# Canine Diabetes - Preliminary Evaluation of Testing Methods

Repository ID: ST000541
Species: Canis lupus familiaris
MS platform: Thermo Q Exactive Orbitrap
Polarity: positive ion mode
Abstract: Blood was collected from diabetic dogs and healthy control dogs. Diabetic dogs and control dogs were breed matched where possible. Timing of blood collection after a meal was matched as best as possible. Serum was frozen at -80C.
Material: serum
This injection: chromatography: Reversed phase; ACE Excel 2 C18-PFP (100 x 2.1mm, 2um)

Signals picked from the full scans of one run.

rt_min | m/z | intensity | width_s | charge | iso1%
0.95 | 166.0257 | 4.8e5 | 2 | - | -
0.95 | 118.5256 | 4.8e5 | 4 | - | -
0.95 | 108.5363 | 3.0e5 | 5 | - | -
0.95 | 215.0154 | 2.1e5 | 2 | - | -
0.95 | 168.0322 | 3.5e5 | 2 | - | -
0.95 | 127.0499 | 7.4e5 | 2 | 1 | 6
0.95 | 184.9851 | 5.5e5 | 15 | 1 | 9
0.95 | 70.0649 | 3.1e5 | 2 | - | -
0.95 | 176.9714 | 2.3e5 | 14 | - | -
0.95 | 157.9736 | 2.1e5 | 10 | - | -
0.95 | 126.0218 | 1.7e5 | 3 | - | -
0.96 | 197.0892 | 9.1e5 | 2 | - | -
0.96 | 112.0756 | 7.2e5 | 2 | 1 | 8
0.96 | 132.0653 | 4.9e5 | 2 | - | -
0.96 | 196.0631 | 2.9e5 | 2 | - | -
0.96 | 259.0590 | 1.7e5 | 2 | - | -
0.96 | 100.0327 | 3.2e5 | 10 | - | -
0.96 | 114.0551 | 2.4e5 | 8 | - | -
0.96 | 176.1041 | 2.4e5 | 2 | - | -
0.96 | 129.1021 | 3.0e5 | 2 | - | -
0.96 | 143.9585 | 2.1e5 | 13 | - | -
0.96 | 223.9879 | 1.6e5 | 10 | - | -
0.97 | 167.0124 | 5.8e5 | 16 | - | -
0.97 | 201.0613 | 3.6e5 | 2 | - | -
0.97 | 115.0753 | 3.5e5 | 67 | - | -
0.97 | 162.9971 | 1.7e5 | 15 | - | -
0.97 | 153.0213 | 1.6e5 | 3 | - | -
0.97 | 186.9557 | 2.6e5 | 16 | - | -
0.98 | 184.0713 | 4.1e5 | 2 | - | -
0.98 | 74.0600 | 3.9e5 | 8 | - | -
0.98 | 121.0283 | 1.8e5 | 5 | - | -
0.98 | 190.0818 | 1.8e5 | 2 | - | -
0.98 | 131.0813 | 3.5e5 | 2 | - | -
0.99 | 109.5204 | 6.1e5 | 5 | - | -
0.99 | 185.0415 | 2.6e5 | 3 | - | -
1.00 | 113.0708 | 2.4e5 | 3 | - | -
1.00 | 233.1237 | 4.0e5 | 3 | - | -
1.00 | 212.1024 | 3.1e5 | 3 | - | -
1.00 | 142.0473 | 1.3e6 | 3 | 1 | 5
1.00 | 134.0809 | 4.3e5 | 2 | - | -
1.00 | 239.1230 | 2.5e5 | 2 | - | -
1.00 | 165.1229 | 1.8e5 | 3 | - | -
1.01 | 166.0835 | 5.8e5 | 3 | 1 | 8
1.01 | 148.0183 | 1.9e5 | 11 | - | -
1.01 | 126.9980 | 1.9e5 | 13 | - | -
1.01 | 120.9806 | 4.4e5 | 15 | - | -
1.01 | 135.9451 | 2.9e5 | 15 | - | -
1.01 | 158.0446 | 2.7e5 | 3 | - | -
1.02 | 130.0861 | 8.1e5 | 3 | 1 | 7
1.02 | 175.0711 | 7.3e5 | 3 | 1 | 7
1.02 | 150.0139 | 3.7e5 | 14 | - | -
1.02 | 225.1227 | 1.1e6 | 2 | 1 | 12
1.03 | 120.0235 | 3.7e5 | 20 | - | -
1.03 | 187.0709 | 2.0e5 | 3 | - | -
1.03 | 99.0032 | 1.8e5 | 14 | - | -
1.03 | 173.1645 | 6.3e5 | 2 | 1 | 10
1.04 | 128.0704 | 1.2e6 | 3 | 1 | 8
1.04 | 189.1229 | 1.1e6 | 2 | 1 | 8
1.04 | 125.0708 | 6.8e5 | 3 | 1 | 6
1.04 | 102.0337 | 7.5e5 | 17 | - | -
1.05 | 143.0812 | 1.3e6 | 3 | - | -
1.05 | 122.0190 | 4.4e5 | 21 | - | -
1.05 | 128.0190 | 4.0e5 | 15 | - | -
1.05 | 128.0340 | 2.4e5 | 3 | - | -
1.05 | 92.5222 | 2.0e5 | 10 | - | -
1.05 | 120.0764 | 1.8e5 | 3 | - | -
1.05 | 146.0445 | 6.7e5 | 3 | 1 | 5
1.05 | 200.0970 | 2.8e5 | 2 | 2 | 23
1.05 | 116.5100 | 1.9e5 | 2 | - | -
1.05 | 190.1070 | 2.0e5 | 3 | - | -
1.06 | 138.5994 | 2.0e5 | 2 | - | -
1.06 | 148.0601 | 1.0e6 | 2 | 1 | 5
1.06 | 129.0258 | 5.2e5 | 2 | - | -
1.06 | 117.5181 | 3.0e5 | 2 | - | -
1.06 | 106.0499 | 2.6e5 | 2 | - | -
1.06 | 130.0498 | 2.5e5 | 6 | - | -
1.06 | 170.0419 | 1.9e5 | 2 | - | -
1.06 | 123.0257 | 1.8e5 | 2 | - | -
1.07 | 295.0950 | 3.6e5 | 2 | 1 | 11
1.07 | 108.0386 | 2.6e5 | 2 | - | -
1.07 | 226.1183 | 5.8e5 | 2 | - | -
1.07 | 126.0662 | 4.7e5 | 1 | - | -
1.07 | 161.0116 | 3.1e5 | 2 | - | -
1.07 | 96.5308 | 2.3e5 | 2 | - | -
1.07 | 189.0729 | 2.0e5 | 1 | - | -
1.08 | 156.0417 | 2.6e5 | 8 | - | -
1.08 | 249.1075 | 3.1e5 | 2 | - | -
1.08 | 220.0686 | 2.8e5 | 2 | - | -
1.08 | 197.0527 | 1.9e5 | 1 | - | -
1.09 | 252.0769 | 4.4e5 | 2 | - | -
1.09 | 229.0874 | 2.3e5 | 2 | - | -
1.09 | 127.0752 | 2.2e5 | 9 | - | -
1.09 | 298.1313 | 1.3e6 | 2 | 1 | 12
1.09 | 246.0899 | 1.1e6 | 2 | - | -
1.09 | 230.0955 | 6.7e5 | 2 | - | -
1.09 | 219.0258 | 2.1e5 | 4 | - | -
1.09 | 257.1466 | 2.0e5 | 1 | - | -
1.09 | 131.1175 | 5.8e5 | 2 | - | -
1.09 | 202.0382 | 1.1e6 | 3 | - | -
1.09 | 162.0501 | 5.7e5 | 3 | - | -
1.10 | 390.1896 | 7.7e5 | 2 | - | -
1.10 | 319.1166 | 6.9e5 | 2 | - | -
1.10 | 235.1648 | 6.5e5 | 2 | - | -
1.10 | 180.0685 | 2.2e5 | 3 | - | -
1.10 | 335.0884 | 2.4e5 | 2 | - | -
1.11 | 73.0778 | 3.6e5 | 2 | - | -
1.11 | 273.1111 | 3.4e5 | 2 | - | -
1.11 | 245.1600 | 2.4e5 | 1 | - | -
1.11 | 220.0489 | 2.2e5 | 3 | - | -
1.11 | 148.0960 | 5.8e5 | 3 | - | -
1.11 | 218.0103 | 4.2e5 | 3 | - | -
1.11 | 100.0753 | 6.2e5 | 3 | - | -
1.11 | 162.0750 | 1.8e5 | 1 | - | -
1.12 | 144.1020 | 7.5e5 | 2 | - | -
1.12 | 81.5206 | 9.6e5 | 10 | - | -
1.13 | 118.5254 | 3.5e5 | 2 | - | -
1.13 | 239.0997 | 3.4e5 | 2 | - | -
1.13 | 143.0316 | 2.1e5 | 2 | - | -
1.13 | 109.5206 | 7.8e5 | 2 | - | -
1.13 | 205.0016 | 3.7e5 | 2 | - | -
1.13 | 255.0966 | 2.8e5 | 2 | - | -
1.13 | 121.0276 | 2.4e5 | 2 | - | -
1.13 | 143.1065 | 1.8e5 | 57 | - | -
1.13 | 114.0662 | 7.4e5 | 9 | - | -
1.13 | 102.0338 | 5.7e5 | 2 | - | -
1.13 | 143.9585 | 1.8e5 | 3 | - | -
1.13 | 130.0333 | 1.7e5 | 1 | - | -
1.13 | 134.9865 | 1.6e5 | 3 | - | -
1.14 | 182.0783 | 5.5e5 | 2 | - | -
1.14 | 136.0480 | 2.0e5 | 5 | - | -
1.14 | 102.0548 | 5.8e5 | 3 | - | -
1.14 | 176.0912 | 2.1e5 | 2 | - | -
1.14 | 127.0753 | 1.8e5 | 62 | - | -
1.14 | 176.9715 | 1.8e5 | 3 | - | -
1.14 | 159.0759 | 1.7e5 | 2 | - | -
1.14 | 180.0683 | 1.6e5 | 2 | - | -
1.14 | 129.1019 | 1.0e6 | 2 | 1 | 7
1.14 | 126.9982 | 2.2e5 | 3 | - | -
1.14 | 148.0180 | 1.7e5 | 2 | - | -
1.15 | 126.0661 | 4.5e5 | 2 | - | -
1.15 | 74.0601 | 3.2e5 | 24 | - | -
1.15 | 206.0840 | 2.8e5 | 2 | - | -
1.15 | 135.9452 | 2.4e5 | 3 | - | -
1.15 | 148.0602 | 1.7e5 | 2 | - | -
1.15 | 141.0908 | 1.6e5 | 79 | - | -
1.15 | 102.0338 | 7.5e5 | 2 | - | -
1.15 | 139.9820 | 5.9e5 | 19 | - | -
1.15 | 128.0191 | 3.7e5 | 3 | 1 | 14
1.15 | 116.9665 | 2.7e5 | 3 | - | -
1.15 | 99.0031 | 1.7e5 | 3 | - | -
1.15 | 150.0140 | 3.4e5 | 3 | - | -
1.15 | 128.0816 | 2.8e5 | 2 | - | -
1.16 | 104.0705 | 6.7e5 | 3 | - | -
1.16 | 126.0521 | 2.4e5 | 2 | - | -
1.17 | 124.5257 | 2.9e5 | 2 | - | -
1.17 | 176.1026 | 2.9e5 | 2 | - | -
1.17 | 133.0495 | 7.6e5 | 2 | 1 | 5
1.17 | 140.0232 | 1.8e5 | 2 | - | -
1.18 | 151.0598 | 1.2e6 | 2 | 1 | 5
1.18 | 168.0863 | 2.3e5 | 2 | - | -
1.18 | 142.0861 | 2.1e5 | 2 | - | -
1.18 | 149.0281 | 1.9e5 | 1 | - | -
1.18 | 151.0179 | 1.6e5 | 5 | - | -
1.18 | 146.0810 | 8.3e5 | 4 | 1 | 7
1.18 | 194.0479 | 3.1e5 | 2 | - | -
1.18 | 175.9945 | 2.0e5 | 4 | - | -
1.18 | 223.1435 | 1.6e5 | 2 | - | -
1.18 | 140.0318 | 6.9e5 | 2 | - | -
1.18 | 128.0703 | 3.8e5 | 6 | - | -
1.18 | 131.0273 | 3.5e5 | 3 | - | -
1.18 | 100.0392 | 3.1e5 | 61 | - | -
1.19 | 198.0968 | 4.8e5 | 10 | - | -
1.19 | 119.5193 | 4.6e5 | 3 | - | -
1.19 | 76.0393 | 4.1e5 | 2 | - | -
1.19 | 219.1333 | 3.2e5 | 2 | - | -
1.19 | 203.1133 | 2.7e5 | 2 | - | -
1.19 | 106.5248 | 1.9e5 | 4 | - | -
1.19 | 188.0227 | 1.3e6 | 4 | 1 | 5
1.19 | 74.0236 | 1.1e6 | 2 | - | -
1.19 | 170.0784 | 1.1e6 | 2 | - | -
1.19 | 152.0016 | 9.8e5 | 4 | 1 | 5
1.19 | 205.1178 | 8.7e5 | 1 | 1 | 9
1.19 | 110.0123 | 8.4e5 | 3 | - | -
1.19 | 155.0282 | 7.6e5 | 3 | 2 | 11
1.19 | 128.9858 | 6.4e5 | 4 | - | -
1.19 | 165.0068 | 5.3e5 | 4 | - | -
1.19 | 219.0170 | 4.8e5 | 3 | 1 | 8
1.19 | 190.9633 | 4.6e5 | 3 | - | -
1.19 | 174.0758 | 4.4e5 | 1 | - | -
1.19 | 255.1080 | 3.9e5 | 2 | 1 | 10
1.19 | 265.0224 | 3.7e5 | 4 | - | -
1.19 | 225.0344 | 3.6e5 | 3 | - | -
1.19 | 110.9752 | 3.0e5 | 4 | - | -
1.19 | 201.0066 | 2.9e5 | 3 | - | -
1.19 | 237.0276 | 2.8e5 | 3 | - | -
1.19 | 159.0136 | 2.4e5 | 4 | - | -
1.19 | 162.0758 | 2.4e5 | 2 | - | -
1.19 | 226.0375 | 2.3e5 | 2 | - | -
1.19 | 251.0335 | 2.3e5 | 3 | - | -
1.19 | 316.0202 | 1.6e5 | 3 | - | -
